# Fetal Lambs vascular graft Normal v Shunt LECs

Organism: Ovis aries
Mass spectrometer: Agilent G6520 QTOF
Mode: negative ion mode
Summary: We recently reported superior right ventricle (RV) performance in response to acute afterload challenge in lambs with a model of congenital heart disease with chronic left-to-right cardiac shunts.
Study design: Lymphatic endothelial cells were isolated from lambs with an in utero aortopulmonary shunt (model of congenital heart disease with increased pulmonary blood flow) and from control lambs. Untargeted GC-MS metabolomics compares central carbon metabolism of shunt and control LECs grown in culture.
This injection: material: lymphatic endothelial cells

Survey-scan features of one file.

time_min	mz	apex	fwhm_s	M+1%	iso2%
15.23	305.218	8.4e2	23	-	-
15.25	258.920	1.5e3	13	-	-
15.26	474.841	8.7e2	22	-	-
15.28	209.004	8.8e2	14	-	-
15.33	155.947	9.8e2	48	-	-
15.33	336.897	9.2e2	27	-	-
15.35	235.179	8.9e2	59	-	-
15.38	408.852	1.1e3	6	-	-
15.38	243.970	9.4e2	32	-	-
15.40	172.830	1.1e3	161	-	-
15.40	338.966	8.9e2	36	-	-
15.40	233.925	8.7e2	36	-	-
15.40	208.935	8.0e2	8	-	-
15.40	300.989	8.0e2	6	-	-
15.41	116.959	1.3e3	29	-	-
15.41	116.928	1.2e3	36	-	-
15.41	256.233	1.2e3	14	-	-
15.41	280.236	8.6e2	90	-	-
15.45	256.236	1.1e3	27	-	-
15.46	195.905	1.0e3	25	-	-
15.48	407.280	9.8e2	27	-	-
15.51	325.180	1.2e3	30	-	-
15.51	408.858	1.1e3	38	-	-
15.51	208.933	1.0e3	22	-	-
15.51	115.076	9.6e2	21	-	-
15.51	274.881	9.3e2	38	-	-
15.51	236.010	9.0e2	13	-	-
15.55	176.900	1.2e3	20	-	-
15.58	173.957	1.3e3	23	-	-
15.58	396.855	1.3e3	27	-	-
15.58	216.923	9.5e2	37	-	-
15.60	412.831	1.1e3	9	-	-
15.60	336.901	1.0e3	13	-	-
15.60	311.168	1.0e3	44	-	-
15.60	350.861	8.6e2	12	-	-
15.60	414.824	8.5e2	12	-	-
15.61	336.895	1.1e3	14	-	-
15.63	325.175	1.1e3	8	-	-
15.66	780.033	1.0e3	9	-	-
15.66	223.026	9.0e2	8	-	-
15.66	284.267	8.9e2	69	-	-
15.68	422.844	1.1e3	45	-	-
15.68	138.939	9.8e2	56	-	-
15.68	429.242	8.1e2	51	-	-
15.70	116.959	1.3e3	36	-	-
15.70	116.928	8.1e2	11	-	-
15.71	258.918	1.6e3	32	-	-
15.71	424.838	1.4e3	76	-	-
15.71	410.845	8.7e2	14	-	-
15.71	209.007	8.1e2	20	-	-
15.73	256.896	1.1e3	36	-	-
15.73	581.362	8.4e2	5	-	-
15.73	882.997	8.0e2	134	-	-
15.75	352.854	1.0e3	22	-	-
15.75	116.024	9.7e2	10	-	-
15.75	396.858	9.6e2	6	-	-
15.75	192.887	8.8e2	9	-	-
15.76	412.824	1.2e3	6	-	-
15.76	176.046	1.1e3	23	-	-
15.76	252.902	1.1e3	28	-	-
15.76	310.899	8.3e2	8	-	-
15.78	156.947	8.0e2	7	-	-
15.80	211.047	1.4e3	6	-	-
15.80	227.201	1.1e3	69	-	-
15.80	438.854	1.0e3	69	-	-
15.80	177.038	9.4e2	17	-	-
15.81	152.985	1.0e3	4	-	-
15.85	233.044	9.4e2	46	-	-
15.85	276.945	9.0e2	37	-	-
15.86	807.990	1.2e3	250	-	-
15.86	243.967	8.2e2	33	-	-
15.88	201.025	1.3e3	165	-	-
15.88	201.112	9.7e2	18	-	-
15.90	73.030	1.6e3	10	-	-
15.90	194.987	9.3e2	9	-	-
15.90	196.875	9.2e2	27	-	-
15.91	426.836	8.1e2	69	-	-
15.93	152.043	1.5e3	7	-	-
15.93	227.201	1.1e3	13	-	-
15.96	780.027	1.3e3	175	24	-
15.96	422.845	1.1e3	13	-	-
15.96	188.981	9.3e2	7	-	-
15.98	256.237	1.3e3	28	-	-
16.00	420.851	8.2e2	8	-	-
16.00	416.269	8.1e2	22	-	-
16.01	414.811	9.8e2	7	-	-
16.01	412.832	9.4e2	5	-	-
16.01	256.900	8.8e2	31	-	-
16.03	235.995	1.5e3	11	-	-
16.03	166.022	9.2e2	6	-	-
16.03	392.943	8.7e2	15	-	-
16.05	129.091	8.9e2	44	-	-
16.05	696.137	8.0e2	12	-	-
16.08	712.136	1.5e3	12	35	-
16.08	436.857	1.1e3	25	-	-
16.08	352.854	8.6e2	11	-	-
16.10	252.905	1.0e3	10	-	-
16.11	462.943	1.4e3	9	-	-
16.11	272.882	1.0e3	11	-	-
16.13	402.991	1.1e3	6	-	-
